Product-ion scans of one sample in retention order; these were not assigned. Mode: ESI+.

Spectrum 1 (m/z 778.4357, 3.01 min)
m/z,relative abundance
778.4370,100
351.2153,4
662.3776,3
309.1939,3
775.2997,3
213.0948,2
356.0699,2
761.4181,2
776.2760,2
237.1345,2
287.0667,2
169.0987,2
265.1502,2
357.0763,2
212.0991,2
244.1077,2
565.3267,2
306.1878,2
195.1100,2
209.1439,2
169.0792,2
183.9855,2

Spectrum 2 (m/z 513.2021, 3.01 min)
m/z,relative abundance
513.2066,100
469.2191,14
399.1759,11
495.1977,10
245.0796,8
263.0895,5
470.2185,4
400.1754,3
417.1854,3
427.1585,3
496.2036,3
377.1936,2
511.2021,2
119.0847,2
206.0802,2
468.1555,2
323.2015,2
245.1254,2
492.1538,2
381.2020,1
161.0620,1
417.1469,1

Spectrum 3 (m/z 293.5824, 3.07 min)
m/z,relative abundance
105.0324,100
224.1058,84
217.0343,31
219.0138,31
158.9946,29
157.0143,26
175.0295,24
235.0487,24
177.0046,21
98.9739,18
201.0048,15
261.0243,15
259.0475,14
193.0341,13
243.0136,11
128.9865,11
261.1100,11
191.0220,10
245.0761,10
271.0972,10
106.0361,9
274.1266,9

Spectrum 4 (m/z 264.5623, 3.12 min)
m/z,relative abundance
105.0324,100
224.1045,86
191.0205,32
244.9937,27
219.0135,21
177.0068,21
263.0042,18
98.9765,17
225.1107,17
158.9944,15
173.0107,14
116.9856,10
220.9918,9
149.0091,7
245.0826,7
202.9807,6
244.9665,6
195.0178,5
131.0021,5
162.9903,5
84.9592,5
106.0360,5

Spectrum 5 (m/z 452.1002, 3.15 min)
m/z,relative abundance
203.0692,100
288.0853,59
273.0624,47
245.0794,36
450.1392,17
204.0712,16
175.0378,15
452.0962,11
187.0348,9
289.0885,7
205.0853,6
274.0667,4
246.0868,4
227.0737,4
176.0696,3
176.0416,3
159.1150,3
208.0268,3
290.1299,2
434.0793,2
209.0284,2
275.0634,2

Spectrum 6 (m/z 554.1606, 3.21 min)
m/z,relative abundance
536.1526,100
183.0785,47
537.1540,27
229.0641,27
207.0612,19
201.0913,14
230.0719,14
177.0313,13
231.0408,12
407.1108,11
175.0386,11
461.1122,9
184.0835,9
162.0224,8
131.0435,8
551.2048,8
209.1335,7
137.0571,7
167.0853,7
369.1204,7
196.0845,6
176.0607,6

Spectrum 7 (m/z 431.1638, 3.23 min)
m/z,relative abundance
183.1113,100
431.1665,16
184.1142,13
153.0645,4
168.0877,2

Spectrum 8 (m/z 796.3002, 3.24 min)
m/z,relative abundance
224.1050,100
242.1169,45
225.1104,16
692.2545,14
796.2979,12
105.0332,8
243.1196,8
127.0387,6
656.2340,6
693.2505,5
451.1444,3
657.2357,3
289.0866,3
271.0799,2
213.0846,2

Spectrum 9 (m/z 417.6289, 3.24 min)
m/z,relative abundance
366.1033,100
263.0724,54
203.0505,41
261.0812,33
254.0562,33
105.0310,29
224.1056,28
305.0615,27
357.1102,27
258.0865,25
245.0462,24
176.0335,24
298.0832,24
237.0316,23
389.1764,23
294.0567,22
258.0002,22
365.1434,22
299.0830,21
359.1784,21
122.9733,20
176.0671,20

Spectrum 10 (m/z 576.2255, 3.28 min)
m/z,relative abundance
576.2294,100
132.0097,41
88.0383,41
192.0313,39
203.0694,34
337.1022,32
574.2505,29
573.2560,23
127.0371,15
270.1068,14
224.1089,13
245.0858,12
187.0713,12
147.0393,11
135.0794,11
219.1705,11
347.2338,10
175.0485,10
107.0508,10
429.1955,10
317.1865,9
430.1002,9

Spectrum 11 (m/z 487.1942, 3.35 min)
m/z,relative abundance
487.1931,100
134.0591,20
197.0925,19
211.1096,16
219.0665,16
345.1703,15
451.1740,14
213.0872,14
157.1014,14
197.1295,14
201.1618,13
185.0893,13
195.1106,13
203.1776,13
219.1704,12
423.1772,12
201.0911,12
163.0767,12
196.0899,11
325.1247,11
152.0672,11
471.2079,10

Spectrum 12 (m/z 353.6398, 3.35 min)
m/z,relative abundance
274.1011,100
327.1311,90
226.1342,73
332.1283,73
352.0996,73
280.1116,67
332.0806,67
160.0730,65
227.0709,65
261.1128,65
182.0941,63
183.1292,61
244.0835,61
264.0888,61
279.2455,61
116.9856,59
242.1092,59
314.9297,59
344.1627,57
97.0617,55
210.0854,55
215.0473,55

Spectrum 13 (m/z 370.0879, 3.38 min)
m/z,relative abundance
370.0900,100
342.0584,13
343.0620,5
368.1654,5
296.0529,4
359.1586,3
203.0683,1
207.0611,1
231.1133,1
354.0916,1
265.1412,1
221.0410,1
331.6518,1
333.0880,1
329.0893,1
352.1017,1
81.0307,1
141.0761,1
190.0883,1
293.0815,1
139.1077,1
251.0815,1

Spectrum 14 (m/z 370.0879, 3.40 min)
m/z,relative abundance
370.0882,100
342.0597,10
359.1617,9
343.0644,4
207.0649,3
296.0495,3
342.0278,3
362.1577,3
175.0440,2
361.1353,2
368.1692,2
282.0852,2
177.0126,2
177.0973,2
207.1003,2
235.0807,2
277.1580,2
259.0311,2
345.0659,2
295.0542,2
327.7703,2
353.2227,2

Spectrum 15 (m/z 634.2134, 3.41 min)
m/z,relative abundance
224.1045,100
242.1171,30
225.1062,26
631.2672,16
105.0345,14
207.0672,13
632.2680,10
231.0468,9
121.1032,9
147.0423,8
210.0740,8
229.1157,8
375.0905,8
616.1904,7
231.0906,7
367.1207,7
175.0423,7
351.1870,7
127.0393,7
339.1325,7
85.0224,7
589.2598,7

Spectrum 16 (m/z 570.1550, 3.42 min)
m/z,relative abundance
404.0934,100
552.1458,64
177.0310,28
275.0491,24
226.0511,24
147.0428,22
405.0957,18
553.1503,18
570.1586,11
406.0887,10
119.0485,9
306.0731,9
180.0465,8
567.2384,5
329.0604,5
231.0449,5
554.1447,5
179.0456,4
131.0455,4
130.0488,4
172.0245,3
148.0481,3

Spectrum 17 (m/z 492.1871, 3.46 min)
m/z,relative abundance
244.1321,100
188.0696,83
189.0711,14
245.1348,11
337.0624,4
423.0593,3
197.1040,3
175.0394,3
134.0572,3
213.0916,2
242.0800,2
322.7376,2
322.1153,2
203.0675,2
297.0925,2

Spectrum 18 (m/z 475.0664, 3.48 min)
m/z,relative abundance
475.0656,100
203.0675,19
459.2739,15
267.0645,14
285.0729,12
473.2157,9
371.0514,7
175.0385,7
231.0985,6
413.1896,5
287.1999,5
442.2596,3
389.0794,3
204.0736,3
121.0628,3
455.0876,3
171.1173,3
295.1742,3
147.0414,3
269.1857,3
414.2051,3
209.1128,3

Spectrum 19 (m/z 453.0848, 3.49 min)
m/z,relative abundance
203.0689,100
245.0793,29
204.0715,12
175.0373,10
187.0373,9
288.0861,9
246.0823,6
453.0849,3
289.0937,2

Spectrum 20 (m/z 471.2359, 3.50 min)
m/z,relative abundance
203.0706,100
203.1766,89
354.1006,63
471.2289,55
245.0749,52
393.1996,34
453.0846,27
175.0374,25
453.2414,22
305.1934,22
243.0984,20
149.1263,19
161.0573,19
355.0982,18
204.0712,17
163.0749,16
247.1084,16
145.0484,16
213.1528,16
116.0609,15
195.0857,15
163.0384,14

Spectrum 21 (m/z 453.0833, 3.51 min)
m/z,relative abundance
203.0691,100
288.0856,68
245.0777,34
289.0906,18
246.0784,14
451.1362,12
187.0354,10
450.1374,9
453.0862,8
175.0386,7
274.0692,7
369.1126,7
273.0684,6
204.0755,6
242.1157,6
451.1800,6
436.2153,5
401.2432,5
230.0414,4
131.0838,4
158.9956,4
163.0335,4

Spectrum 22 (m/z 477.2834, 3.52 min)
m/z,relative abundance
231.1001,100
229.0862,34
459.2793,24
213.0877,16
232.1035,12
475.0753,11
171.0424,11
185.0963,10
159.0781,9
175.0341,8
177.0528,8
199.0714,7
201.1288,7
233.1124,7
441.2685,7
145.0592,6
203.0652,6
139.0735,5
460.2770,5
161.0535,5
147.1140,5
423.2610,5

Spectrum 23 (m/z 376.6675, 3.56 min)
m/z,relative abundance
376.6673,100
354.6552,33
355.1560,14
340.6548,8
341.1571,3
355.6588,3
367.6630,3
356.6622,2
362.6720,2
272.1260,2
356.1600,2
293.1390,1
345.6508,1
306.1278,1
326.1429,1
107.0473,1
321.1522,1
368.1605,1
374.1877,1
312.1532,1
230.1121,1
298.1093,1

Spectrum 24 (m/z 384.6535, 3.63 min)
m/z,relative abundance
384.6542,100
363.1406,27
371.1939,17
331.1143,17
195.0792,14
107.0483,13
223.0646,12
136.0831,11
301.1793,11
326.1919,11
349.1557,10
115.0818,10
248.0664,10
252.0465,10
260.0904,10
272.1494,10
185.0949,10
254.0929,10
260.1556,10
377.0993,10
158.9932,9
341.1224,9

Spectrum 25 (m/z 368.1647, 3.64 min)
m/z,relative abundance
368.1639,100
359.6631,74
145.0502,72
85.0256,69
358.1687,61
276.1294,57
324.1546,56
229.0687,44
318.0938,39
359.1639,37
356.1939,36
360.1743,36
277.1404,33
206.0474,32
306.1472,30
349.1669,30
345.1602,29
357.1434,29
237.0923,28
329.1534,28
235.1103,27
267.1040,27

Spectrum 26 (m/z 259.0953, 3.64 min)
m/z,relative abundance
259.0939,100
226.1220,16
229.0493,15
189.0537,12
205.0494,11
243.0547,10
184.0737,9
201.0538,9
227.0678,8
244.0672,8
215.0547,6
227.1237,6
161.0587,6
241.0788,4
217.0768,4
178.0625,4
154.0647,4
217.0509,4
252.9542,4
174.0530,4
210.0880,4
209.0303,3

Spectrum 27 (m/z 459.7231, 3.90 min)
m/z,relative abundance
459.7221,100
445.7275,5
360.6665,3
396.1887,2
389.1546,2
446.2331,2
215.1109,2
249.1314,2
304.1356,2
445.9370,2
410.2009,2
312.1538,1
361.1763,1
187.0746,1
382.8016,1
145.0980,1
91.8614,1
327.1483,1
251.1337,1
285.1175,1
231.1227,1
267.0184,1

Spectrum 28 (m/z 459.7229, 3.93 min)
m/z,relative abundance
459.7233,100
445.7256,6
332.1439,4
389.1842,4
265.1374,3
304.1265,3
396.1920,2
415.2017,2
175.0343,2
381.6725,2
139.0738,2
219.1176,2
382.1586,2
353.6622,2
446.2212,2
458.2079,2
229.0915,2
446.7288,2
243.1020,2
377.7061,2
315.6672,2
361.1712,2

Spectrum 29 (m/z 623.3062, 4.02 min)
m/z,relative abundance
459.2729,100
441.2675,61
471.2365,47
460.2737,33
171.1135,20
423.2545,20
213.0917,19
620.1740,18
324.1617,17
221.1313,16
219.0593,15
375.1460,15
620.2070,14
429.2517,14
159.1125,14
377.2434,14
207.0618,13
219.1349,13
325.2149,13
339.1964,13
199.1387,12
177.0898,12

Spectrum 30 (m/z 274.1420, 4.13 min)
m/z,relative abundance
256.1293,100
274.1448,53
233.0760,32
257.1377,26
202.0863,21
224.1089,21
226.0797,21
208.0611,18
190.1272,16
209.9473,16
234.9527,16
259.0916,16
208.9268,15
227.0866,15
172.0781,14
225.1135,14
228.1004,13
272.1610,13
177.0048,13
255.9114,13
243.0672,12
252.1282,12

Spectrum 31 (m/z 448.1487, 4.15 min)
m/z,relative abundance
396.1448,100
426.1527,88
279.0430,24
426.6644,22
324.1247,20
189.0045,19
397.1421,18
261.0286,17
427.1677,15
363.6790,15
207.0161,14
219.0113,14
182.9951,13
441.0760,13
355.1736,13
198.0810,13
398.6591,12
269.1631,12
405.6755,11
115.0575,11
185.0883,11
216.0629,11

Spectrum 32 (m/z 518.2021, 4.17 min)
m/z,relative abundance
224.1053,100
242.1173,45
105.0325,26
225.1083,18
243.1188,9
459.2688,5
518.2024,4
441.2601,3
245.0776,3
261.1616,3
133.0483,2
183.0963,2
255.1303,2
141.0558,2
355.2362,2
187.0732,2

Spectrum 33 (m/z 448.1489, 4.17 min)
m/z,relative abundance
396.1446,100
431.2304,46
426.6569,45
279.0412,44
426.1489,35
170.9993,32
237.0220,25
127.0347,23
192.0735,22
288.0985,21
395.1605,20
135.0811,20
431.1702,19
178.0507,16
261.0317,16
306.1427,15
158.0623,15
105.0308,15
118.0716,15
219.0149,15
234.0850,15
383.2118,15

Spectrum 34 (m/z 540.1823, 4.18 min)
m/z,relative abundance
540.1842,100
317.0819,15
408.1470,3
537.3014,3
375.2148,2
507.5049,2
508.4970,2
418.2600,2
199.1097,2
133.1009,2
395.4820,2
312.1270,2
426.1461,2
498.9816,2
321.1867,2
477.2869,2
301.2189,2
318.0814,2
145.0967,2
193.0877,2
356.4212,2
459.2692,2

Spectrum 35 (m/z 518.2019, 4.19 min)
m/z,relative abundance
224.1062,100
242.1149,67
105.0319,18
225.1077,12
243.1209,12
459.2732,9
507.5004,4
460.2758,4
183.0704,4
313.1752,4
183.1131,4
314.1108,3
252.1812,3
367.1454,3
226.1069,3
428.2100,3
497.1247,3
106.0351,3
159.1133,3
207.0653,3
357.2542,3
225.0627,3

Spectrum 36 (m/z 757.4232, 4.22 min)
m/z,relative abundance
757.4210,100
373.1887,18
217.1330,15
486.2692,13
626.3212,11
245.1306,8
755.3078,7
263.1571,7
458.2690,6
514.2516,6
754.2322,6
242.0747,5
242.1442,5
645.3425,5
736.3469,5
469.2411,5
254.1518,5
400.2337,4
345.1902,4
287.0630,4
205.0808,4
207.0663,4

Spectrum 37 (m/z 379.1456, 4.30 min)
m/z,relative abundance
347.1254,100
316.1224,34
177.0075,28
307.1196,28
325.1322,25
158.9967,19
195.0173,10
116.9865,8
299.1111,7
338.1263,6
349.1111,6
338.3705,5
243.0768,5
98.9740,4
255.1056,4
326.1252,4
335.2039,4
351.2238,4
317.1316,4
308.1226,4
325.2148,4
277.1125,3

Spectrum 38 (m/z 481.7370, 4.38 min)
m/z,relative abundance
481.7362,100
472.7268,15
473.2346,12
467.7388,10
468.2378,6
354.6559,4
458.7321,4
328.6826,3
310.1062,3
271.0714,3
279.1391,3
324.1636,3
473.7302,3
122.8944,2
438.2270,2
457.7106,2
410.2098,2
459.2348,2
285.1131,2
305.1225,2
467.2362,2
127.0413,2

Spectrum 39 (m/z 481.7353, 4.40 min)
m/z,relative abundance
481.7368,100
472.7269,17
458.7364,5
411.2007,4
473.2238,4
149.0579,4
397.1876,4
467.7397,3
305.1222,3
417.1305,3
466.7274,3
452.7269,3
434.2514,3
467.2490,2
367.1706,2
474.7337,2
203.0201,2
244.1290,2
361.6816,2
480.1867,2
150.0589,2
468.7503,2

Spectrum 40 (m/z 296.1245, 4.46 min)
m/z,relative abundance
296.1265,100
277.2103,17
175.0742,13
214.0771,9
266.9354,8
294.0742,8
277.1096,8
272.1032,8
194.0837,7
187.1392,7
105.0692,7
139.0206,7
294.1021,7
127.1104,6
125.0269,6
135.0460,6
135.1184,6
232.2181,6
273.0835,6
105.0331,5
145.0609,5
193.0755,5

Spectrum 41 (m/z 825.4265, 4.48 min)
m/z,relative abundance
501.3229,100
502.3271,30
288.0866,22
483.3109,21
503.3271,9
484.3113,9
193.1178,8
455.3152,8
243.1362,8
145.0602,7
133.0993,7
285.1847,7
465.2901,7
149.1010,6
145.0485,6
207.0694,6
317.2525,6
201.1258,6
486.2532,6
127.0301,6
289.0840,6
320.1585,6

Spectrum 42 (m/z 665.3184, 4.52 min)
m/z,relative abundance
243.0983,100
364.1494,35
365.1567,14
244.1061,13
324.1529,7
366.1569,6
499.2711,5
361.2396,4
318.1433,4
547.1664,4
196.1060,3
289.0924,3
531.2928,3
663.7714,3
380.1667,3
409.1349,3
411.2923,3
168.0757,3
217.1636,3
369.1430,3
463.2869,3
513.2256,3

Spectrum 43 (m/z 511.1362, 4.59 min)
m/z,relative abundance
267.0605,100
285.0726,39
511.1347,10
268.0616,9
245.0810,8
508.6667,8
286.0782,8
308.0854,6
267.0097,6
250.0919,5
267.1075,5
492.1991,5
183.1216,4
265.0821,4
268.1575,4
323.1069,4
500.1943,4
366.1226,4
237.1241,4
267.1463,4
399.0946,4
471.1956,4

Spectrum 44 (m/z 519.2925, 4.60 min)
m/z,relative abundance
361.2369,100
228.1873,30
362.2398,24
459.2776,21
229.1937,11
441.2510,10
213.1647,9
343.2213,9
159.1162,9
389.2051,9
185.1324,9
460.2815,8
399.2094,8
227.1720,7
431.2703,7
333.2067,6
477.2830,6
253.1990,6
519.2972,6
195.1193,5
414.2762,5
442.2686,5

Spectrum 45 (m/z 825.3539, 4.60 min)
m/z,relative abundance
825.3560,100
320.1243,18
474.1967,15
483.3073,14
307.1539,14
341.1375,14
288.1334,13
484.3161,12
359.1341,12
807.3373,12
175.0824,11
285.0913,11
159.0934,11
678.2800,10
353.1290,10
275.1222,10
603.2358,10
239.1302,10
797.3536,10
85.0270,9
351.1802,9
798.3726,9

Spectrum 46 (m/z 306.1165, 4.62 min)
m/z,relative abundance
283.1015,100
269.0858,70
243.0963,49
203.0300,37
238.1023,35
252.1017,34
306.1157,34
260.0968,30
161.0594,28
303.0974,27
253.0391,25
201.0186,24
259.0896,24
245.0807,23
175.0427,19
199.0868,19
286.1113,19
199.0567,18
223.1075,18
284.1136,18
177.0648,17
255.0845,17

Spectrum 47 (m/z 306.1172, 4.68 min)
m/z,relative abundance
134.0581,100
259.0979,61
267.0654,23
282.0977,23
89.9858,19
198.1286,19
304.0458,18
244.0833,16
285.0975,16
113.0583,16
237.9356,14
260.0998,14
175.0437,13
123.1119,12
272.0657,12
229.0464,11
84.9584,11
221.0720,11
227.0802,11
252.0984,11
295.0549,11
279.0603,11

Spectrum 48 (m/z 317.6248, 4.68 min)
m/z,relative abundance
282.0958,100
283.1019,62
294.1003,44
252.1015,33
243.0916,22
97.9916,21
205.0500,18
199.0821,18
188.0794,17
218.0833,16
194.0725,15
229.0893,13
222.0911,13
286.1098,13
208.0950,12
213.0551,12
216.1079,12
215.0818,12
264.0862,12
291.1017,12
216.0748,12
250.1123,12

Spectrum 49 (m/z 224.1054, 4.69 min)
m/z,relative abundance
105.0329,100
224.1030,74
106.0358,27
176.9831,21
199.9995,17
184.9700,16
194.9893,14
95.0461,9
119.0503,8
159.9593,8
149.0205,8
121.0642,7
181.9858,7
160.9816,7
77.0368,6
156.9656,6
183.9873,6
208.1937,6
208.9957,6
113.0677,6
131.0005,6
116.9977,5

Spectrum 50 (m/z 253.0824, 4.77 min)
m/z,relative abundance
253.0820,100
190.8451,13
234.9381,12
120.0795,8
117.9934,7
229.0796,7
230.0582,7
153.1453,7
211.0713,7
235.1526,7
238.0374,7
235.2374,6
166.0842,6
217.1566,5
251.0394,5
139.1085,5
187.9390,3

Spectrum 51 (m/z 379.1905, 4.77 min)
m/z,relative abundance
159.0074,100
379.1881,42
289.1216,25
277.1728,22
271.1090,19
310.1333,18
313.1395,14
95.0115,14
249.0367,14
160.0329,12
236.0917,12
327.1985,11
98.9752,11
203.0905,11
333.6679,11
359.1228,11
106.0784,10
245.0491,10
279.0589,10
279.0882,10
175.0393,10
215.0790,10

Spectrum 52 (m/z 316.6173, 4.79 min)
m/z,relative abundance
282.0927,100
294.1018,15
149.0575,13
175.0401,6
237.0775,5
260.0964,5
273.0948,5
283.0984,5
251.0929,4
268.0951,4
145.0641,4
97.9915,4
241.0435,4
199.0711,4
95.0110,3
297.1483,3
284.0910,3
208.0713,3
233.0634,3
246.0844,3
215.0808,3
233.0893,3

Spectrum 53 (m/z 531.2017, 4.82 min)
m/z,relative abundance
499.1784,100
501.1796,88
161.0593,84
493.1797,80
499.6796,67
490.1738,67
483.1733,59
486.1936,57
490.6750,51
477.1910,39
425.1960,31
471.2004,28
486.6898,28
500.1829,26
478.1874,25
468.1816,24
427.2111,24
508.1827,23
502.1850,23
477.6753,19
409.2013,18
95.0479,18

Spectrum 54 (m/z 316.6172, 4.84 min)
m/z,relative abundance
282.0924,100
294.1095,13
291.0967,12
273.0861,11
260.1008,10
207.0827,7
95.0125,7
268.0964,6
285.1005,4
243.0764,4
283.0990,4
224.0851,4
296.1049,4
221.0806,3
152.0618,3
214.0770,3
274.0903,3
121.0981,3
169.0991,3
177.0665,3
216.0832,3
305.1175,3

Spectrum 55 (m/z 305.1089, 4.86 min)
m/z,relative abundance
288.0816,100
303.1036,88
282.0944,39
289.0798,27
287.0720,20
259.0963,18
245.0645,16
273.0581,13
260.0849,10
258.0763,7
205.0435,6
294.1084,6
95.0109,6
272.9227,6
223.1465,5
231.0784,5
243.0468,5
266.1121,5
292.1173,5
225.0501,5
172.1173,5
272.0479,5

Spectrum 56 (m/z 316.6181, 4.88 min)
m/z,relative abundance
282.0927,100
294.1038,20
149.0572,17
305.1093,13
251.0910,11
282.0548,10
273.0857,10
268.0958,9
122.0327,8
263.1133,8
195.0659,7
199.0728,7
216.0938,6
260.0954,6
301.1164,5
291.0992,5
167.2114,5
183.0332,4
97.9935,4
199.0276,4
212.0617,4
95.0083,4

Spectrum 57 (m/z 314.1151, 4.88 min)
m/z,relative abundance
282.0928,100
312.0769,28
149.0608,26
228.0994,26
194.0699,19
237.0828,16
191.0718,16
159.1147,14
220.0901,14
269.1089,14
210.0890,14
285.1027,14
193.0958,13
261.1270,13
268.0871,12
281.0577,12
198.9630,12
294.1130,12
161.0590,12
295.2285,12
143.0581,11
169.0672,11

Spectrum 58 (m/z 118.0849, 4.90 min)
m/z,relative abundance
118.0846,100
96.9955,7

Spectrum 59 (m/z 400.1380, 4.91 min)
m/z,relative abundance
400.1381,100
372.1085,23
326.1015,12
312.0867,9
280.0564,4
296.0593,3
327.1119,3
373.0991,3
298.1049,2
152.0350,2
352.8742,2
297.0556,2
198.0354,2
349.0529,2
125.0559,2
327.0823,2
306.0481,2
95.0843,2
232.0534,2
203.0473,2
329.8901,2
146.0880,2

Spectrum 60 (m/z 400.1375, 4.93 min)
m/z,relative abundance
400.1375,100
372.1096,16
312.0775,9
326.0993,8
256.0638,5
386.8177,4
133.1019,4
313.0876,4
310.1077,4
272.8917,4
382.2024,3
280.0601,3
129.0704,3
241.1092,3
276.0554,3
284.0570,3
373.1029,3
219.0296,3
349.0441,3
168.0902,3
274.1548,3
284.0935,3

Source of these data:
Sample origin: Citrus sinensis
Acquired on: maXis 4G
Preparation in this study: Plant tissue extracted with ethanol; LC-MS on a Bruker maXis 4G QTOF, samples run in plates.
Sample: health: Sick; strain: Parson Brown; genotype: rootstock: Sour Orange; hlb disease rating: 3; material: Roots
Project: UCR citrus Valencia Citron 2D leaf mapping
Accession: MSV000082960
